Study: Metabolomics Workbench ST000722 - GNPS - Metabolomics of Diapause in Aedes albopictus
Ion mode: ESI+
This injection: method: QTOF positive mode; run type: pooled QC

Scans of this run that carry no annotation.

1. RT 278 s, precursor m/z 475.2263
147.020 ... 6
147.118 ... 2
148.023 ... 2
149.026 ... 2
167.035 ... 2
210.992 ... 2
229.002 ... 2
230.008 ... 2
279.119 ... 2
305.033 ... 2
306.040 ... 2
335.180 ... 4
361.097 ... 4
362.099 ... 4
363.102 ... 7
363.193 ... 3
417.158 ... 8
418.165 ... 25
419.165 ... 100
422.402 ... 3
440.422 ... 7
475.229 ... 65

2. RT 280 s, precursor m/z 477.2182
57.073 ... 2
59.062 ... 3
147.023 ... 1
147.116 ... 2
159.079 ... 2
193.043 ... 2
205.041 ... 2
213.166 ... 3
215.142 ... 9
223.051 ... 12
241.058 ... 2
243.174 ... 4
271.206 ... 15
279.114 ... 21
287.026 ... 2
297.126 ... 2
305.032 ... 11
335.178 ... 52
361.095 ... 34
417.159 ... 100
418.162 ... 1
477.216 ... 7

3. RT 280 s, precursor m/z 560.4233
88.113 ... 14
174.131 ... 1
214.156 ... 1
277.226 ... 2
309.249 ... 1
371.339 ... 1
387.275 ... 11
387.307 ... 1
417.265 ... 1
434.939 ... 1
446.961 ... 1
473.328 ... 1
477.032 ... 1
482.306 ... 1
525.414 ... 1
525.442 ... 1
558.648 ... 1
560.423 ... 100

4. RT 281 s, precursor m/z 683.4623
223.049 ... 2
224.056 ... 1
272.215 ... 1
279.114 ... 1
280.116 ... 2
281.121 ... 1
335.177 ... 2
336.180 ... 3
337.178 ... 1
454.122 ... 4
455.134 ... 3
509.189 ... 4
510.189 ... 15
511.189 ... 20
566.258 ... 7
567.253 ... 18
621.291 ... 1
621.318 ... 2
622.313 ... 18
623.315 ... 100
624.307 ... 2
683.462 ... 11

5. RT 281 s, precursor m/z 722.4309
101.108 ... 1
102.091 ... 1
102.128 ... 24
335.172 ... 1
433.152 ... 1
453.119 ... 1
509.184 ... 5
565.248 ... 5
621.309 ... 85
722.424 ... 100

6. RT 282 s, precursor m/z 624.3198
216.148 ... 1
223.054 ... 1
224.057 ... 2
225.056 ... 1
272.209 ... 2
273.214 ... 1
279.117 ... 1
280.117 ... 2
281.122 ... 2
282.121 ... 1
336.181 ... 2
337.184 ... 2
338.179 ... 1
435.159 ... 1
455.128 ... 3
456.131 ... 2
510.185 ... 2
511.191 ... 10
512.193 ... 16
567.252 ... 4
568.254 ... 16
624.320 ... 100

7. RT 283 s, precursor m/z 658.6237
280.257 ... 1
306.271 ... 1
311.256 ... 3
333.327 ... 1
335.343 ... 3
517.425 ... 24
656.529 ... 1
658.625 ... 100

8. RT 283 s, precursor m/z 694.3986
74.098 ... 7
223.051 ... 1
271.206 ... 2
279.112 ... 2
335.178 ... 2
433.158 ... 2
453.122 ... 2
509.186 ... 12
565.245 ... 9
579.531 ... 8
621.311 ... 100
694.396 ... 83

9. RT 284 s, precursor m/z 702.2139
147.066 ... 2
149.044 ... 2
184.076 ... 2
207.032 ... 4
223.064 ... 13
266.999 ... 12
281.051 ... 17
297.083 ... 8
315.092 ... 3
341.017 ... 26
355.068 ... 58
371.101 ... 52
415.044 ... 2
429.089 ... 38
445.118 ... 33
463.128 ... 2
519.133 ... 3
643.292 ... 7
644.291 ... 12
651.149 ... 2
667.174 ... 13
702.214 ... 100

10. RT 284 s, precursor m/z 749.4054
87.056 ... 17
128.079 ... 2
128.116 ... 2
129.050 ... 2
129.101 ... 78
129.135 ... 6
184.071 ... 5
184.080 ... 2
547.465 ... 2
548.474 ... 1
565.244 ... 3
621.304 ... 5
622.301 ... 5
643.292 ... 23
643.324 ... 6
690.422 ... 1
708.250 ... 2
719.275 ... 3
732.476 ... 3
732.510 ... 3
749.399 ... 100

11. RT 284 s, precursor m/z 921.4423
301.139 ... 15
641.275 ... 1
643.291 ... 100
861.269 ... 1
921.444 ... 63

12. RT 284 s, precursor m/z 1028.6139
391.286 ... 2
453.121 ... 1
509.183 ... 4
565.248 ... 7
621.308 ... 100
638.338 ... 46
1028.615 ... 12

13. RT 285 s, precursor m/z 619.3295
584.497 ... 100

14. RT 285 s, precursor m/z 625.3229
223.056 ... 1
225.056 ... 1
272.213 ... 1
273.208 ... 1
281.122 ... 2
282.122 ... 1
335.172 ... 2
337.190 ... 1
338.188 ... 1
339.188 ... 2
455.139 ... 1
456.136 ... 3
457.128 ... 1
509.184 ... 3
511.191 ... 2
512.188 ... 8
513.202 ... 11
565.249 ... 16
568.260 ... 9
569.257 ... 8
569.277 ... 2
625.319 ... 100

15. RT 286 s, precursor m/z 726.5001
184.073 ... 22
624.317 ... 1
625.326 ... 1
643.286 ... 1
644.296 ... 11
685.234 ... 6
726.508 ... 100

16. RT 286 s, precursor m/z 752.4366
86.098 ... 2
115.085 ... 3
130.095 ... 1
132.115 ... 5
132.138 ... 48
184.073 ... 8
185.077 ... 1
621.296 ... 3
621.326 ... 2
735.374 ... 2
750.033 ... 1
752.438 ... 100

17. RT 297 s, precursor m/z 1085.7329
463.414 ... 7
464.417 ... 9
465.428 ... 100
643.292 ... 23
1085.732 ... 95

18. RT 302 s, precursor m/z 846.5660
59.064 ... 2
184.075 ... 1
219.173 ... 1
341.170 ... 2
413.270 ... 3
414.265 ... 3
414.294 ... 2
455.180 ... 2
455.359 ... 2
456.325 ... 3
457.197 ... 5
477.165 ... 5
547.474 ... 3
549.479 ... 3
575.498 ... 6
575.517 ... 2
647.500 ... 5
702.492 ... 2
702.511 ... 4
759.423 ... 17
786.482 ... 2
846.571 ... 100

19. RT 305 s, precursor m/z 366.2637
88.077 ... 3
88.113 ... 100
279.092 ... 2
284.294 ... 5
366.263 ... 24

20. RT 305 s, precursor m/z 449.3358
59.063 ... 41
298.289 ... 1
396.379 ... 1
396.405 ... 1
431.449 ... 4
432.419 ... 1
449.340 ... 100

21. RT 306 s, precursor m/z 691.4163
71.063 ... 1
184.074 ... 15
185.079 ... 2
301.140 ... 35
323.285 ... 1
413.267 ... 100
550.506 ... 2
576.513 ... 2
691.410 ... 51

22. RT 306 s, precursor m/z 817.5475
163.112 ... 4
179.104 ... 1
195.002 ... 1
217.157 ... 1
219.174 ... 12
308.130 ... 1
364.186 ... 2
470.228 ... 5
526.293 ... 4
558.262 ... 1
576.270 ... 11
582.342 ... 1
632.332 ... 17
645.495 ... 2
686.233 ... 1
688.395 ... 49
744.456 ... 16
800.517 ... 6
800.551 ... 3
814.930 ... 1
817.544 ... 100

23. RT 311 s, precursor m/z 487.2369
57.077 ... 2
59.061 ... 5
97.077 ... 3
117.013 ... 3
147.021 ... 13
147.119 ... 4
165.036 ... 9
192.981 ... 3
209.082 ... 3
210.984 ... 3
305.027 ... 6
361.094 ... 15
417.157 ... 100
469.461 ... 2
470.382 ... 2
487.240 ... 57

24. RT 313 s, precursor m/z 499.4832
59.062 ... 35
255.200 ... 4
256.194 ... 5
257.216 ... 4
258.214 ... 5
283.237 ... 5
284.240 ... 3
311.258 ... 7
312.271 ... 3
373.972 ... 7
379.287 ... 43
439.304 ... 9
439.335 ... 11
450.386 ... 5
450.415 ... 3
463.400 ... 3
464.379 ... 27
464.443 ... 3
481.426 ... 8
482.367 ... 5
482.427 ... 8
499.482 ... 100

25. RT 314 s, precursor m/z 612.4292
121.065 ... 18
201.021 ... 11
207.034 ... 15
223.061 ... 22
265.021 ... 5
267.001 ... 6
281.050 ... 94
297.083 ... 57
299.061 ... 14
355.066 ... 76
371.098 ... 8
373.065 ... 3
373.084 ... 7
487.067 ... 4
505.084 ... 7
515.427 ... 3
532.467 ... 24
594.514 ... 2
595.140 ... 26
595.395 ... 22
595.503 ... 3
612.434 ... 100

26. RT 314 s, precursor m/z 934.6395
415.176 ... 3
471.237 ... 5
527.297 ... 11
563.228 ... 2
581.239 ... 6
583.368 ... 2
619.288 ... 3
637.296 ... 11
639.422 ... 3
675.347 ... 5
693.362 ... 14
731.411 ... 8
749.426 ... 23
787.481 ... 3
805.488 ... 7
843.542 ... 1
861.555 ... 3
874.495 ... 1
899.574 ... 1
899.619 ... 1
917.608 ... 1
934.638 ... 100

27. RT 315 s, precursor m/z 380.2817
60.085 ... 3
100.115 ... 2
102.128 ... 100
149.023 ... 7
205.085 ... 7
233.080 ... 3
251.046 ... 7
251.093 ... 2
264.263 ... 2
279.154 ... 6
279.175 ... 1
298.312 ... 6
309.327 ... 10
345.181 ... 3
363.230 ... 4
363.312 ... 5
380.284 ... 29

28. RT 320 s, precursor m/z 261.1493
54.988 ... 5
98.976 ... 100
140.002 ... 27
141.000 ... 47
158.995 ... 33
159.034 ... 50
159.996 ... 17
201.059 ... 9

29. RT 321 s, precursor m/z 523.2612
107.048 ... 5
117.071 ... 1
129.071 ... 1
131.050 ... 1
131.084 ... 4
133.062 ... 1
141.071 ... 1
144.055 ... 2
145.063 ... 2
147.078 ... 1
159.019 ... 6
159.079 ... 28
165.089 ... 1
193.090 ... 1
215.082 ... 6
253.121 ... 3
505.462 ... 1
523.259 ... 100

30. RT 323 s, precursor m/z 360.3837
57.072 ... 1
105.034 ... 4
109.102 ... 1
156.958 ... 1
163.075 ... 28
214.955 ... 2
265.211 ... 1
279.166 ... 1
279.207 ... 1
301.142 ... 2
301.155 ... 1
302.141 ... 2
325.236 ... 2
325.269 ... 3
325.332 ... 5
325.352 ... 1
343.152 ... 6
343.171 ... 1
343.205 ... 1
343.246 ... 4
343.311 ... 1
360.384 ... 100

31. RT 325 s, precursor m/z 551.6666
59.063 ... 20
226.223 ... 1
277.224 ... 1
308.302 ... 1
311.260 ... 1
337.323 ... 2
353.360 ... 1
533.431 ... 1
534.407 ... 2
534.435 ... 1
551.666 ... 100

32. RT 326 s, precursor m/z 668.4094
159.080 ... 9
163.114 ... 2
175.011 ... 3
215.145 ... 6
219.174 ... 2
231.079 ... 6
253.118 ... 12
271.198 ... 2
309.190 ... 3
339.281 ... 2
365.242 ... 3
493.360 ... 3
493.395 ... 2
539.251 ... 8
539.275 ... 2
595.313 ... 31
615.512 ... 2
623.308 ... 2
623.353 ... 2
633.529 ... 4
651.379 ... 100
651.492 ... 5

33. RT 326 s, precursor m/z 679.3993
59.062 ... 15
184.073 ... 100
185.075 ... 19
621.347 ... 4

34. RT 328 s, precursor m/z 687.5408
149.023 ... 7
150.026 ... 2
167.033 ... 1
184.074 ... 34
205.088 ... 3
206.086 ... 1
279.153 ... 2
279.166 ... 2
280.161 ... 3
338.277 ... 2
339.296 ... 2
340.293 ... 2
391.284 ... 9
392.286 ... 13
409.363 ... 2
545.450 ... 9
546.459 ... 91
669.531 ... 7
687.542 ... 100

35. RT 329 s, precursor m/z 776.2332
147.066 ... 1
207.033 ... 2
221.084 ... 1
223.064 ... 8
267.000 ... 7
281.051 ... 22
297.082 ... 9
341.018 ... 18
355.071 ... 47
371.102 ... 56
389.113 ... 4
415.037 ... 4
429.089 ... 28
445.121 ... 32
503.108 ... 21
519.138 ... 8
571.470 ... 1
593.451 ... 6
717.441 ... 7
725.163 ... 2
741.196 ... 25
776.232 ... 100

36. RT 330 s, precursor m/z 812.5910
184.072 ... 11
339.287 ... 1
340.292 ... 2
341.296 ... 1
625.518 ... 5
626.520 ... 9
627.524 ... 50
754.537 ... 100

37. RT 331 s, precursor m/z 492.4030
59.065 ... 3
60.082 ... 6
74.096 ... 2
101.112 ... 4
102.127 ... 78
121.094 ... 3
133.086 ... 3
149.021 ... 22
160.087 ... 2
208.201 ... 34
282.339 ... 5
293.170 ... 5
307.111 ... 6
363.170 ... 17
391.276 ... 9
391.297 ... 2
411.096 ... 6
429.390 ... 9
474.469 ... 10
475.440 ... 20
492.405 ... 100

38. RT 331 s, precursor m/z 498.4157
109.100 ... 2
119.087 ... 1
121.099 ... 1
123.082 ... 1
137.094 ... 4
147.081 ... 1
165.090 ... 81
183.104 ... 1
193.084 ... 21
211.096 ... 34
372.966 ... 1
372.981 ... 2
449.409 ... 1
461.909 ... 2
463.118 ... 1
463.376 ... 100
481.392 ... 3
481.456 ... 1
498.416 ... 46

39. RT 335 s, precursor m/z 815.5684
184.079 ... 2
219.175 ... 27
233.193 ... 14
340.294 ... 2
362.180 ... 1
516.296 ... 1
537.385 ... 1
625.524 ... 1
626.526 ... 22
630.531 ... 2
728.549 ... 2
755.578 ... 1
756.560 ... 7
757.532 ... 5
757.555 ... 2
780.519 ... 3
798.512 ... 5
798.549 ... 5
798.578 ... 1
804.533 ... 2
804.587 ... 2
815.574 ... 100

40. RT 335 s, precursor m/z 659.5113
59.060 ... 2
206.184 ... 1
208.205 ... 5
234.220 ... 4
308.292 ... 1
334.306 ... 3
334.327 ... 1
428.310 ... 3
496.451 ... 2
500.477 ... 34
518.489 ... 100
598.458 ... 4
624.491 ... 3
641.499 ... 8
641.515 ... 3
659.515 ... 95

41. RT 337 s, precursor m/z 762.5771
184.072 ... 9
335.259 ... 1
337.273 ... 8
575.503 ... 1
576.506 ... 2
577.509 ... 9
621.487 ... 100
704.522 ... 42

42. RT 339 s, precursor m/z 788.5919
184.073 ... 14
603.528 ... 3
647.495 ... 2
730.538 ... 100
788.590 ... 17

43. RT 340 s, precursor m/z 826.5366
146.981 ... 1
161.041 ... 1
184.070 ... 4
282.053 ... 2
523.492 ... 1
549.466 ... 1
549.492 ... 4
549.527 ... 1
554.316 ... 3
575.497 ... 1
626.526 ... 3
627.528 ... 3
643.457 ... 6
643.480 ... 2
730.551 ... 10
752.495 ... 1
767.437 ... 1
767.467 ... 15
808.588 ... 5
808.615 ... 2
826.542 ... 100

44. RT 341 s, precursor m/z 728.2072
125.001 ... 2
184.071 ... 100
203.147 ... 2
219.172 ... 50
429.166 ... 16
547.472 ... 17
587.502 ... 5
612.235 ... 5
726.487 ... 6

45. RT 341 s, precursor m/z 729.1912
184.073 ... 100
185.081 ... 2
219.174 ... 36
220.183 ... 11
429.175 ... 12
547.451 ... 6
547.478 ... 6
548.488 ... 41
575.492 ... 6
580.362 ... 8
588.545 ... 9
601.895 ... 6
704.514 ... 14
705.523 ... 2
705.546 ... 2
707.482 ... 7
726.429 ... 6
726.481 ... 5
726.506 ... 2
727.431 ... 7
727.478 ... 5
727.513 ... 13

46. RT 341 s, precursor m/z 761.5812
184.072 ... 17
185.080 ... 1
266.251 ... 1
574.671 ... 1
575.506 ... 6
576.509 ... 70
602.542 ... 1
620.476 ... 1
620.527 ... 1
743.571 ... 3
759.165 ... 1
761.577 ... 100

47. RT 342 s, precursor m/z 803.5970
203.142 ... 2
204.146 ... 2
219.174 ... 100
220.177 ... 83
221.180 ... 24
730.471 ... 6
786.533 ... 34
800.999 ... 1

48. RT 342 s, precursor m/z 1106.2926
184.071 ... 4
547.483 ... 1
569.445 ... 4
569.474 ... 1
577.490 ... 1
577.515 ... 1
577.541 ... 2
693.435 ... 7
693.475 ... 2
730.536 ... 76
731.518 ... 2
731.544 ... 4
731.570 ... 3
752.517 ... 100
753.518 ... 9
753.535 ... 3
1106.302 ... 38

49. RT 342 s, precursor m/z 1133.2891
184.072 ... 5
688.508 ... 1
693.447 ... 4
730.539 ... 85
731.539 ... 16
731.566 ... 7
731.592 ... 2
732.503 ... 2
732.541 ... 2
732.573 ... 9
733.524 ... 5
733.559 ... 6
741.521 ... 13
752.522 ... 100
753.523 ... 12
1133.290 ... 5

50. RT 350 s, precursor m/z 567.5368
81.069 ... 3
95.087 ... 4
109.100 ... 4
123.116 ... 4
321.306 ... 2
387.382 ... 4
419.387 ... 4
435.419 ... 3
447.426 ... 7
449.438 ... 2
495.489 ... 21
495.518 ... 3
501.491 ... 5
513.470 ... 4
513.504 ... 35
519.523 ... 5
531.510 ... 100
532.515 ... 3
549.523 ... 72
550.426 ... 4
550.515 ... 7
567.531 ... 88

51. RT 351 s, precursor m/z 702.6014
86.097 ... 1
125.001 ... 3
184.074 ... 100
185.076 ... 20
501.489 ... 1
543.497 ... 2
684.550 ... 17
700.324 ... 2

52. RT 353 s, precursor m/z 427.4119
57.038 ... 2
75.043 ... 12
97.100 ... 9
185.119 ... 53
319.200 ... 57
397.768 ... 14
410.393 ... 14
427.410 ... 100

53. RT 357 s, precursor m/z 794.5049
577.520 ... 2
603.534 ... 15
604.537 ... 21
605.541 ... 100
735.436 ... 10
777.554 ... 13
794.516 ... 76

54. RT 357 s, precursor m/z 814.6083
184.073 ... 11
628.537 ... 1
629.541 ... 8
756.554 ... 100
814.604 ... 23

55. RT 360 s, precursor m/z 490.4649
55.057 ... 1
83.084 ... 2
100.113 ... 3
108.076 ... 1
161.130 ... 1
177.163 ... 2
194.190 ... 3
206.189 ... 100
207.163 ... 1
207.214 ... 1
224.201 ... 2
224.215 ... 2
284.289 ... 4
355.082 ... 1
430.384 ... 2
460.456 ... 4
472.452 ... 50
473.272 ... 3
473.393 ... 2
473.460 ... 2

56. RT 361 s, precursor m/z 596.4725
309.160 ... 10
311.257 ... 23
337.271 ... 96
339.275 ... 5
505.406 ... 6
523.363 ... 29
542.537 ... 15
543.522 ... 3
548.552 ... 3
560.480 ... 10
560.555 ... 30
561.450 ... 100
561.477 ... 12
561.502 ... 27
578.474 ... 7
578.510 ... 15
578.567 ... 20
579.479 ... 24
579.517 ... 10

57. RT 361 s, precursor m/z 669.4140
59.062 ... 6
95.086 ... 1
121.098 ... 1
123.120 ... 1
135.117 ... 1
149.130 ... 1
159.124 ... 2
173.139 ... 1
175.149 ... 1
203.179 ... 1
213.159 ... 1
215.188 ... 1
229.204 ... 2
623.551 ... 5
633.512 ... 3
633.533 ... 4
641.564 ... 2
651.515 ... 4
651.547 ... 19
651.573 ... 4
669.417 ... 100

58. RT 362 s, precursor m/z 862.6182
208.205 ... 15
455.168 ... 2
502.499 ... 8
520.510 ... 81
538.514 ... 12
538.538 ... 5
682.563 ... 8
698.334 ... 3
731.527 ... 3
744.545 ... 2
759.412 ... 4
802.436 ... 4
802.472 ... 20
804.553 ... 4
804.572 ... 2
827.653 ... 2
844.617 ... 70
845.472 ... 3
845.527 ... 7
845.564 ... 6
845.591 ... 3
862.625 ... 100

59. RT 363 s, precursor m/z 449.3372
59.062 ... 41
149.027 ... 2
449.339 ... 100

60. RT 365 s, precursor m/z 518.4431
55.020 ... 3
85.033 ... 1
97.030 ... 7
115.038 ... 28
157.048 ... 2
157.057 ... 2
159.065 ... 7
175.060 ... 94
192.079 ... 1
206.186 ... 3
311.245 ... 1
381.301 ... 8
423.373 ... 6
441.339 ... 4
483.390 ... 1
501.373 ... 2
501.407 ... 6
501.450 ... 4
518.436 ... 100

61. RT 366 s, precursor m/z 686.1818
149.023 ... 7
205.085 ... 3
207.029 ... 6
223.064 ... 13
266.996 ... 9
279.154 ... 5
281.050 ... 24
297.084 ... 9
341.024 ... 7
355.072 ... 63
371.104 ... 44
373.081 ... 5
391.287 ... 16
429.089 ... 16
447.103 ... 5
523.474 ... 3
526.485 ... 3
527.499 ... 5
545.506 ... 3
668.525 ... 7
669.169 ... 4
686.181 ... 100

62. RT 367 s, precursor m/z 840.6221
184.072 ... 10
782.569 ... 100
840.619 ... 26

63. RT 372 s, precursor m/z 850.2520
207.032 ... 1
221.081 ... 1
223.063 ... 3
267.001 ... 3
281.052 ... 7
297.081 ... 3
341.020 ... 8
355.070 ... 31
371.101 ... 25
415.030 ... 1
429.089 ... 12
445.120 ... 15
463.139 ... 1
503.108 ... 4
519.141 ... 3
577.123 ... 2
589.560 ... 2
590.560 ... 7
732.556 ... 3
733.557 ... 1
815.217 ... 15
850.254 ... 100
